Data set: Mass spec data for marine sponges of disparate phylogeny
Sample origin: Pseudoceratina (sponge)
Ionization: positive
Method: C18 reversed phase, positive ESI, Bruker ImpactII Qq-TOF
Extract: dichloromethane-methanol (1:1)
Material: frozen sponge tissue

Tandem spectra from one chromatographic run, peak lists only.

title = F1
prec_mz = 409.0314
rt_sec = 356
m=95.060 i=6
m=96.056 i=21
m=97.064 i=6
m=110.071 i=18
m=124.087 i=100
m=141.114 i=22
m=167.093 i=21
m=198.974 i=8
m=200.973 i=6
m=278.884 i=6
m=409.033 i=8

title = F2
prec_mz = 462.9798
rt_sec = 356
m=110.071 i=100
m=111.074 i=6
m=138.066 i=4
m=278.883 i=5
m=460.980 i=19
m=462.980 i=45

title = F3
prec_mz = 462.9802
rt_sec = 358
m=110.071 i=100
m=111.074 i=6
m=278.883 i=5
m=460.980 i=19
m=462.979 i=40

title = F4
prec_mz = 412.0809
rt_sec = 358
m=96.056 i=22
m=97.064 i=9
m=110.071 i=16
m=124.087 i=100
m=125.090 i=7
m=141.113 i=21
m=167.093 i=20
m=198.975 i=5
m=200.973 i=6
m=410.082 i=81
m=412.080 i=88

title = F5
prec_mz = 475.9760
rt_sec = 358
m=110.072 i=100
m=111.074 i=4
m=120.081 i=7
m=124.087 i=14
m=153.077 i=29
m=182.944 i=6
m=184.942 i=5
m=276.886 i=16
m=278.884 i=29
m=280.882 i=14
m=294.879 i=6
m=472.989 i=5
m=473.978 i=29
m=475.976 i=75

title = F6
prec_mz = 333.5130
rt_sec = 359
m=72.081 i=11
m=118.065 i=4
m=122.072 i=5
m=134.060 i=52
m=135.063 i=5
m=148.076 i=10
m=149.084 i=100
m=150.087 i=10
m=197.968 i=16
m=199.966 i=15
m=204.020 i=10
m=205.019 i=21
m=206.019 i=11
m=217.010 i=5
m=218.009 i=9
m=228.002 i=92
m=229.005 i=9
m=230.000 i=88
m=231.003 i=8
m=276.886 i=19
m=278.884 i=34
m=280.882 i=17

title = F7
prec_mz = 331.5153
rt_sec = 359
m=72.081 i=9
m=122.072 i=12
m=134.060 i=48
m=135.064 i=4
m=148.076 i=9
m=149.084 i=93
m=150.087 i=8
m=197.968 i=14
m=199.965 i=13
m=204.020 i=10
m=205.019 i=23
m=206.018 i=9
m=217.010 i=5
m=218.009 i=11
m=228.002 i=100
m=229.005 i=9
m=230.000 i=81
m=231.003 i=7
m=276.886 i=16
m=278.884 i=37
m=280.882 i=11
m=324.000 i=4

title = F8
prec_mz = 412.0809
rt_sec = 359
m=96.056 i=22
m=97.064 i=10
m=110.072 i=16
m=124.087 i=100
m=125.090 i=7
m=141.114 i=18
m=167.093 i=19
m=198.975 i=6
m=200.973 i=6
m=410.082 i=83
m=412.080 i=96

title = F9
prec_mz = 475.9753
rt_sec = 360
m=97.064 i=4
m=110.072 i=100
m=111.075 i=5
m=120.082 i=4
m=124.087 i=21
m=141.113 i=4
m=153.077 i=30
m=182.944 i=5
m=184.942 i=5
m=276.886 i=15
m=278.884 i=31
m=280.882 i=15
m=473.978 i=32
m=475.975 i=76

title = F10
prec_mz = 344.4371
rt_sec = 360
m=124.087 i=4
m=132.044 i=6
m=133.052 i=10
m=147.068 i=19
m=148.076 i=10
m=197.967 i=6
m=199.966 i=5
m=211.970 i=32
m=213.969 i=35
m=226.994 i=30
m=227.997 i=5
m=228.992 i=33
m=276.886 i=5
m=278.884 i=8
m=280.882 i=5
m=290.901 i=6
m=305.913 i=52
m=306.918 i=5
m=307.911 i=100
m=308.915 i=11
m=309.909 i=46
m=310.913 i=4

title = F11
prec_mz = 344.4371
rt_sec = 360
m=122.071 i=5
m=132.045 i=11
m=133.052 i=8
m=147.068 i=23
m=148.075 i=18
m=197.969 i=6
m=199.966 i=6
m=211.971 i=41
m=213.969 i=34
m=226.994 i=37
m=227.997 i=5
m=228.992 i=38
m=276.886 i=6
m=278.883 i=11
m=280.883 i=6
m=290.901 i=6
m=305.912 i=54
m=306.916 i=6
m=307.910 i=100
m=308.914 i=10
m=309.908 i=45
m=310.912 i=5

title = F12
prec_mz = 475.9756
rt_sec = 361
m=110.072 i=100
m=111.075 i=6
m=124.087 i=15
m=153.077 i=29
m=182.944 i=5
m=184.942 i=5
m=276.886 i=14
m=278.884 i=30
m=280.882 i=14
m=473.977 i=32
m=475.975 i=78

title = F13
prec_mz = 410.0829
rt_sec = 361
m=96.056 i=19
m=97.064 i=9
m=110.071 i=16
m=124.087 i=100
m=125.090 i=7
m=141.113 i=19
m=167.093 i=21
m=198.975 i=7
m=200.973 i=6
m=410.082 i=97

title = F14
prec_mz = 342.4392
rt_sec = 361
m=110.071 i=5
m=122.072 i=4
m=132.044 i=7
m=133.052 i=7
m=147.068 i=16
m=148.075 i=15
m=197.967 i=8
m=199.965 i=6
m=211.970 i=36
m=213.968 i=24
m=226.994 i=30
m=228.992 i=22
m=276.886 i=6
m=278.884 i=10
m=280.881 i=4
m=292.900 i=4
m=305.912 i=58
m=306.916 i=5
m=307.910 i=100
m=308.914 i=8
m=309.908 i=27
m=340.026 i=5

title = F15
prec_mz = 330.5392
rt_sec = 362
m=72.081 i=11
m=122.072 i=22
m=124.087 i=4
m=134.060 i=44
m=135.064 i=5
m=148.075 i=9
m=149.083 i=81
m=150.087 i=9
m=167.092 i=5
m=197.967 i=17
m=199.966 i=9
m=204.020 i=14
m=205.019 i=22
m=217.009 i=7
m=218.008 i=10
m=228.002 i=100
m=229.005 i=8
m=230.000 i=63
m=276.885 i=21
m=278.884 i=32
m=280.882 i=9
m=310.003 i=5

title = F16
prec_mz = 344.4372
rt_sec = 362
m=110.072 i=6
m=122.072 i=6
m=132.045 i=10
m=133.053 i=9
m=147.068 i=23
m=148.076 i=14
m=199.967 i=6
m=211.971 i=36
m=213.969 i=37
m=226.994 i=33
m=228.992 i=33
m=276.886 i=6
m=277.877 i=5
m=278.884 i=11
m=280.882 i=6
m=305.913 i=47
m=306.914 i=5
m=307.910 i=100
m=308.913 i=11
m=309.909 i=50
m=310.912 i=6
m=342.025 i=8

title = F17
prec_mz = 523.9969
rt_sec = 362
m=96.056 i=10
m=98.061 i=13
m=108.056 i=5
m=112.051 i=6
m=125.058 i=5
m=125.083 i=30
m=126.066 i=8
m=138.066 i=6
m=140.082 i=100
m=141.084 i=6
m=151.061 i=18
m=157.109 i=5
m=183.088 i=5
m=457.946 i=9
m=459.944 i=19
m=461.943 i=10
m=489.972 i=41
m=490.976 i=8
m=491.970 i=75
m=492.973 i=14
m=493.968 i=35
m=494.972 i=5

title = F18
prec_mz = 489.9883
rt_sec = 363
m=96.056 i=26
m=97.064 i=8
m=110.072 i=26
m=122.072 i=13
m=124.051 i=42
m=124.087 i=68
m=125.085 i=5
m=141.114 i=10
m=167.093 i=62
m=168.096 i=6
m=182.945 i=7
m=276.886 i=26
m=278.885 i=48
m=280.881 i=22
m=487.994 i=37
m=489.990 i=100

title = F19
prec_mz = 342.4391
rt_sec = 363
m=110.072 i=6
m=132.045 i=9
m=133.053 i=7
m=134.074 i=7
m=147.068 i=19
m=148.076 i=14
m=197.968 i=8
m=198.974 i=6
m=199.966 i=7
m=211.971 i=35
m=213.969 i=26
m=226.994 i=39
m=228.993 i=26
m=276.886 i=8
m=278.884 i=13
m=280.882 i=6
m=305.913 i=55
m=306.915 i=7
m=307.911 i=100
m=308.914 i=7
m=309.908 i=31
m=340.027 i=17

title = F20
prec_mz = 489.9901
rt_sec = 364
m=96.056 i=29
m=97.064 i=14
m=110.072 i=30
m=122.072 i=10
m=124.051 i=18
m=124.087 i=84
m=125.088 i=7
m=141.114 i=8
m=167.093 i=69
m=168.095 i=6
m=182.945 i=8
m=184.942 i=7
m=276.886 i=28
m=278.884 i=52
m=279.888 i=4
m=280.882 i=24
m=487.993 i=44
m=489.991 i=100

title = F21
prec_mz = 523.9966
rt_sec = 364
m=96.056 i=11
m=98.060 i=10
m=108.056 i=6
m=110.072 i=5
m=124.051 i=5
m=125.058 i=6
m=125.082 i=29
m=126.067 i=6
m=140.082 i=100
m=141.085 i=8
m=151.062 i=18
m=190.073 i=5
m=294.879 i=5
m=457.946 i=11
m=459.945 i=20
m=461.944 i=8
m=489.973 i=36
m=490.975 i=8
m=491.970 i=72
m=492.975 i=12
m=493.969 i=35
m=494.972 i=5

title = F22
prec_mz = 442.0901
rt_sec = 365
m=80.050 i=4
m=110.072 i=4
m=122.072 i=100
m=123.074 i=7
m=124.051 i=22
m=408.067 i=16
m=410.064 i=17
m=412.049 i=4

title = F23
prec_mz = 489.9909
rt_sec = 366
m=82.066 i=4
m=96.056 i=29
m=97.064 i=14
m=110.072 i=28
m=122.071 i=11
m=124.051 i=26
m=124.087 i=92
m=125.088 i=5
m=141.114 i=8
m=167.093 i=77
m=168.096 i=6
m=182.944 i=7
m=184.942 i=8
m=276.887 i=29
m=278.885 i=56
m=279.888 i=5
m=280.882 i=27
m=487.993 i=47
m=489.992 i=100

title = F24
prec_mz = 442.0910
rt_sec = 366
m=122.072 i=100
m=123.074 i=7
m=124.051 i=16
m=408.067 i=14
m=410.064 i=17

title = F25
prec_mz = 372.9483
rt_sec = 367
m=72.082 i=11
m=147.068 i=19
m=148.075 i=13
m=197.968 i=12
m=199.965 i=10
m=204.020 i=27
m=205.019 i=60
m=206.018 i=29
m=211.971 i=22
m=213.968 i=22
m=226.994 i=33
m=228.992 i=32
m=276.886 i=16
m=278.884 i=35
m=280.882 i=17
m=305.913 i=47
m=307.911 i=100
m=308.914 i=10
m=309.909 i=48
m=335.960 i=14
m=337.957 i=31
m=339.956 i=17

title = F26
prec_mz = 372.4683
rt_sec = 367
m=72.082 i=14
m=147.068 i=19
m=148.075 i=13
m=197.968 i=12
m=199.966 i=12
m=204.020 i=27
m=205.019 i=56
m=206.018 i=26
m=211.971 i=25
m=213.969 i=24
m=226.994 i=33
m=228.992 i=35
m=276.886 i=18
m=278.884 i=42
m=280.882 i=18
m=305.912 i=50
m=307.910 i=100
m=308.914 i=11
m=309.909 i=47
m=335.960 i=14
m=337.958 i=30
m=339.956 i=14

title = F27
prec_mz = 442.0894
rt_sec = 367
m=122.071 i=100
m=123.074 i=7
m=124.051 i=49
m=294.879 i=7
m=296.877 i=4
m=408.066 i=14
m=410.061 i=16
m=412.045 i=11

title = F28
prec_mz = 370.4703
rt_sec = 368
m=72.082 i=9
m=147.068 i=17
m=148.075 i=12
m=197.967 i=11
m=199.966 i=8
m=204.020 i=33
m=205.019 i=59
m=206.018 i=21
m=211.970 i=23
m=213.969 i=18
m=226.994 i=35
m=228.992 i=28
m=276.886 i=19
m=278.884 i=36
m=280.881 i=12
m=305.913 i=59
m=307.910 i=100
m=308.914 i=9
m=309.909 i=32
m=335.959 i=16
m=337.958 i=29
m=339.955 i=8

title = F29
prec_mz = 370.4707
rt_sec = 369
m=72.082 i=11
m=147.068 i=19
m=148.075 i=12
m=197.968 i=11
m=199.966 i=9
m=204.020 i=34
m=205.019 i=57
m=206.018 i=19
m=211.970 i=27
m=213.969 i=22
m=226.994 i=39
m=228.992 i=28
m=276.886 i=22
m=278.884 i=40
m=280.882 i=14
m=305.912 i=56
m=307.910 i=100
m=308.914 i=8
m=309.908 i=31
m=335.959 i=19
m=337.957 i=34
m=339.956 i=10

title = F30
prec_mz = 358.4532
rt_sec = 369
m=72.082 i=13
m=132.045 i=5
m=133.053 i=5
m=147.068 i=16
m=148.075 i=11
m=190.004 i=8
m=191.004 i=13
m=192.002 i=7
m=197.968 i=6
m=211.970 i=27
m=213.969 i=26
m=226.994 i=31
m=228.992 i=28
m=276.886 i=10
m=278.883 i=13
m=280.881 i=7
m=305.912 i=51
m=306.916 i=5
m=307.910 i=100
m=308.915 i=11
m=309.909 i=42
m=310.913 i=5

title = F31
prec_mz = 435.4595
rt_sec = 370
m=98.072 i=14
m=110.071 i=100
m=111.074 i=6
m=122.071 i=13
m=127.098 i=8
m=240.973 i=6
m=242.971 i=5
m=291.856 i=6
m=292.881 i=31
m=294.879 i=51
m=295.883 i=4
m=296.877 i=25
m=306.878 i=4
m=330.859 i=4
m=332.859 i=5
m=408.067 i=5
m=418.949 i=5
m=419.947 i=4
m=435.459 i=7

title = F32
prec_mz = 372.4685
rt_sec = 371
m=72.081 i=12
m=147.068 i=20
m=148.075 i=13
m=197.968 i=11
m=199.966 i=11
m=204.020 i=27
m=205.019 i=54
m=206.018 i=26
m=211.970 i=27
m=213.969 i=26
m=226.994 i=35
m=228.992 i=36
m=276.886 i=19
m=278.884 i=40
m=280.882 i=19
m=305.912 i=51
m=307.910 i=100
m=308.913 i=10
m=309.908 i=47
m=335.959 i=16
m=337.957 i=33
m=339.955 i=15

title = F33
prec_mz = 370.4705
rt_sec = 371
m=72.081 i=9
m=147.068 i=16
m=148.075 i=11
m=197.968 i=10
m=199.966 i=8
m=204.020 i=31
m=205.019 i=55
m=206.018 i=18
m=211.970 i=24
m=213.969 i=18
m=226.994 i=34
m=228.992 i=27
m=276.886 i=20
m=278.884 i=34
m=280.882 i=11
m=305.912 i=57
m=307.910 i=100
m=308.914 i=8
m=309.908 i=32
m=335.959 i=17
m=337.957 i=31
m=339.955 i=9

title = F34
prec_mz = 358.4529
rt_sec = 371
m=72.081 i=13
m=132.045 i=8
m=133.052 i=5
m=147.068 i=15
m=148.075 i=12
m=190.004 i=7
m=191.004 i=17
m=192.002 i=8
m=197.968 i=6
m=199.966 i=6
m=211.970 i=26
m=213.969 i=24
m=226.994 i=32
m=228.992 i=31
m=276.886 i=6
m=278.885 i=11
m=305.913 i=48
m=306.917 i=5
m=307.911 i=100
m=308.915 i=12
m=309.909 i=47
m=310.914 i=5

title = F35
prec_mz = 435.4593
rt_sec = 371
m=98.072 i=13
m=110.072 i=100
m=111.074 i=5
m=122.072 i=4
m=127.098 i=9
m=240.973 i=6
m=242.972 i=5
m=291.856 i=5
m=292.881 i=28
m=294.879 i=51
m=295.883 i=4
m=296.877 i=26
m=306.878 i=5
m=332.859 i=5
m=418.948 i=7
m=419.948 i=4
m=435.459 i=6

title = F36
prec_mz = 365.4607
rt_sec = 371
m=72.082 i=11
m=147.068 i=17
m=148.075 i=12
m=197.012 i=21
m=197.968 i=11
m=198.011 i=34
m=199.010 i=16
m=199.965 i=9
m=211.971 i=24
m=213.969 i=25
m=218.009 i=15
m=226.994 i=31
m=228.993 i=26
m=276.886 i=13
m=278.884 i=28
m=280.882 i=14
m=305.913 i=48
m=307.911 i=100
m=308.913 i=9
m=309.909 i=45
m=321.944 i=10
m=323.942 i=19

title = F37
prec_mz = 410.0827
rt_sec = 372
m=96.056 i=20
m=97.064 i=8
m=100.076 i=4
m=102.055 i=16
m=110.072 i=18
m=122.071 i=7
m=124.051 i=9
m=124.087 i=100
m=125.090 i=6
m=141.113 i=23
m=157.108 i=15
m=167.093 i=35
m=198.975 i=11
m=200.974 i=9
m=278.884 i=5
m=294.879 i=4
m=376.944 i=5
m=378.947 i=9
m=407.981 i=15
m=410.083 i=91

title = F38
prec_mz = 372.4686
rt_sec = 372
m=72.082 i=12
m=147.068 i=20
m=148.076 i=13
m=197.968 i=11
m=199.966 i=10
m=204.020 i=26
m=205.019 i=52
m=206.018 i=26
m=211.971 i=26
m=213.969 i=25
m=226.995 i=34
m=228.993 i=34
m=276.887 i=19
m=278.885 i=38
m=280.883 i=19
m=305.913 i=50
m=307.911 i=100
m=308.914 i=10
m=309.909 i=47
m=335.960 i=15
m=337.958 i=32
m=339.956 i=16

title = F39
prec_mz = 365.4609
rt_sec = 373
m=72.082 i=10
m=147.068 i=19
m=148.076 i=11
m=197.012 i=20
m=197.968 i=12
m=198.012 i=40
m=199.010 i=19
m=199.967 i=8
m=211.971 i=24
m=213.969 i=24
m=226.995 i=31
m=228.992 i=30
m=276.887 i=14
m=278.884 i=28
m=280.883 i=14
m=305.913 i=54
m=307.911 i=100
m=308.914 i=11
m=309.909 i=48
m=321.945 i=9
m=323.942 i=20
m=325.940 i=9

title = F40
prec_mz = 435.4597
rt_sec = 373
m=98.072 i=13
m=110.072 i=100
m=111.075 i=5
m=127.098 i=10
m=240.973 i=6
m=242.972 i=5
m=291.856 i=6
m=292.881 i=26
m=294.879 i=53
m=296.878 i=24
m=306.879 i=4
m=332.859 i=5
m=418.949 i=4
m=435.460 i=7

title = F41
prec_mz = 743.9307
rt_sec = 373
m=72.045 i=5
m=100.076 i=100
m=101.079 i=5
m=128.095 i=34
m=276.887 i=5
m=278.885 i=8
m=280.882 i=4
m=335.961 i=19
m=337.958 i=52
m=338.963 i=6
m=339.956 i=20
m=404.982 i=23
m=405.985 i=5
m=406.980 i=59
m=407.983 i=11
m=408.977 i=23
m=741.933 i=43
m=743.931 i=70

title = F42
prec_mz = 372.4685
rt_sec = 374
m=72.082 i=13
m=147.069 i=20
m=148.076 i=13
m=197.968 i=11
m=199.966 i=10
m=204.020 i=27
m=205.019 i=52
m=206.019 i=26
m=211.971 i=26
m=213.969 i=25
m=226.995 i=34
m=228.993 i=36
m=276.887 i=19
m=278.885 i=39
m=280.883 i=19
m=305.913 i=50
m=307.911 i=100
m=308.915 i=10
m=309.909 i=48
m=335.961 i=17
m=337.958 i=33
m=339.957 i=15

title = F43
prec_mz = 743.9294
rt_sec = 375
m=72.045 i=4
m=100.076 i=100
m=101.080 i=4
m=128.095 i=33
m=276.887 i=5
m=278.885 i=10
m=335.961 i=19
m=337.958 i=51
m=338.963 i=5
m=339.957 i=19
m=404.982 i=24
m=405.985 i=5
m=406.980 i=58
m=407.984 i=10
m=408.979 i=24
m=741.933 i=46
m=743.932 i=69

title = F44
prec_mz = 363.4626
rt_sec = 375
m=72.082 i=7
m=147.068 i=16
m=148.076 i=10
m=197.013 i=22
m=197.969 i=8
m=198.012 i=36
m=199.011 i=12
m=199.966 i=9
m=211.971 i=28
m=213.969 i=19
m=226.995 i=32
m=228.993 i=24
m=276.887 i=14
m=278.885 i=26
m=280.883 i=11
m=305.914 i=57
m=307.912 i=100
m=308.915 i=7
m=309.909 i=33
m=321.944 i=11
m=323.943 i=19
m=325.941 i=6

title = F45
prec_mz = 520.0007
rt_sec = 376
m=110.072 i=6
m=122.072 i=100
m=123.075 i=7
m=124.051 i=32
m=138.066 i=5
m=276.887 i=4
m=278.885 i=7
m=485.979 i=7
m=487.974 i=17
m=489.963 i=9
m=520.002 i=5

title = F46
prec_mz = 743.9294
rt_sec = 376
m=100.076 i=100
m=101.080 i=6
m=128.095 i=33
m=276.887 i=5
m=278.885 i=10
m=335.961 i=20
m=337.958 i=52
m=338.961 i=5
m=339.957 i=20
m=404.982 i=21
m=405.986 i=4
m=406.980 i=52
m=407.984 i=9
m=408.978 i=23
m=741.933 i=37
m=743.931 i=66

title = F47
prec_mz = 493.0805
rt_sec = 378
m=294.077 i=9
m=308.092 i=4
m=355.992 i=4
m=357.001 i=88
m=358.003 i=23
m=358.999 i=100
m=360.003 i=18
m=372.996 i=9
m=374.994 i=10
m=388.019 i=20
m=389.020 i=4
m=390.017 i=19
m=447.092 i=54
m=448.096 i=14
m=449.090 i=56
m=450.094 i=12
m=491.082 i=29
m=493.081 i=37

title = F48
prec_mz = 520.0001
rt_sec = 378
m=110.072 i=6
m=122.072 i=100
m=123.075 i=8
m=124.051 i=49
m=165.078 i=4
m=278.884 i=7
m=485.979 i=8
m=487.973 i=20
m=488.977 i=4
m=489.959 i=19
m=520.001 i=7

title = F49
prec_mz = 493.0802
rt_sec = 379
m=294.077 i=8
m=355.992 i=6
m=357.000 i=90
m=358.002 i=20
m=358.998 i=100
m=360.002 i=19
m=372.994 i=9
m=374.994 i=10
m=388.018 i=19
m=389.019 i=5
m=390.017 i=17
m=447.092 i=57
m=448.096 i=13
m=449.090 i=62
m=450.093 i=13
m=491.082 i=31
m=493.080 i=39

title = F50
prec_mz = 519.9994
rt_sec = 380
m=110.072 i=10
m=122.072 i=100
m=123.076 i=6
m=124.051 i=79
m=125.053 i=4
m=138.067 i=7
m=165.078 i=5
m=276.887 i=5
m=278.885 i=10
m=485.978 i=9
m=487.966 i=16
m=489.958 i=27
m=490.960 i=5

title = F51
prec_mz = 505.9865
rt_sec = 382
m=110.072 i=6
m=122.072 i=100
m=123.075 i=7
m=126.067 i=6
m=485.978 i=5
m=487.976 i=13
m=489.973 i=18
m=491.971 i=5
m=505.987 i=7

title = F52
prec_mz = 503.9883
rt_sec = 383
m=110.072 i=15
m=122.071 i=100
m=123.074 i=6
m=124.051 i=5
m=138.066 i=11
m=485.977 i=9
m=487.975 i=16
m=489.973 i=5

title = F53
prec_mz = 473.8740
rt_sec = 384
m=95.061 i=29
m=110.072 i=100
m=112.087 i=17
m=138.066 i=11
m=292.881 i=6
m=294.879 i=7
m=471.876 i=5
m=473.873 i=18

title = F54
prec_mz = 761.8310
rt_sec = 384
m=224.991 i=5
m=226.989 i=5
m=240.973 i=5
m=276.886 i=15
m=278.884 i=34
m=280.882 i=12
m=292.881 i=19
m=293.892 i=5
m=294.879 i=45
m=296.877 i=17
m=319.874 i=8
m=350.953 i=8
m=396.959 i=9
m=420.940 i=16
m=422.938 i=33
m=424.937 i=13
m=447.950 i=9
m=449.949 i=21
m=451.946 i=8
m=743.819 i=5
m=759.832 i=63
m=761.830 i=100

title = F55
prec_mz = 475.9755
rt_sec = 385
m=95.061 i=16
m=98.072 i=6
m=110.071 i=100
m=111.074 i=9
m=112.087 i=9
m=138.066 i=6
m=294.879 i=4
m=473.976 i=35
m=475.975 i=76

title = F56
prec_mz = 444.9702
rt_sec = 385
m=110.071 i=100
m=111.074 i=5
m=237.962 i=7
m=239.960 i=6
m=442.971 i=12
m=444.968 i=31

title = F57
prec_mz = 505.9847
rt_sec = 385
m=80.050 i=4
m=98.061 i=11
m=110.071 i=35
m=122.071 i=100
m=123.074 i=7
m=124.051 i=26
m=126.066 i=8
m=126.091 i=11
m=138.066 i=31
m=140.082 i=4
m=268.967 i=10
m=276.885 i=11
m=278.884 i=7
m=347.886 i=6
m=376.913 i=6
m=404.944 i=16
m=406.943 i=6
m=485.976 i=7
m=487.974 i=16
m=489.971 i=18
m=503.971 i=29

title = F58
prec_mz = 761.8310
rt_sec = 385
m=224.990 i=6
m=240.973 i=5
m=276.885 i=13
m=278.884 i=35
m=280.883 i=11
m=292.881 i=23
m=294.879 i=45
m=296.877 i=20
m=317.876 i=5
m=319.875 i=9
m=350.953 i=9
m=396.958 i=10
m=420.939 i=16
m=422.937 i=37
m=423.941 i=5
m=424.935 i=13
m=447.951 i=8
m=449.948 i=18
m=451.946 i=6
m=743.817 i=6
m=759.830 i=62
m=761.829 i=100

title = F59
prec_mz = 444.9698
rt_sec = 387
m=110.071 i=100
m=111.074 i=6
m=237.962 i=7
m=239.960 i=6
m=442.971 i=13
m=444.969 i=32

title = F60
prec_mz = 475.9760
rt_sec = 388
m=83.061 i=6
m=93.045 i=6
m=95.061 i=5
m=97.064 i=4
m=98.072 i=16
m=110.072 i=100
m=110.151 i=4
m=111.074 i=22
m=127.098 i=9
m=153.077 i=7
m=473.976 i=61
m=475.976 i=63
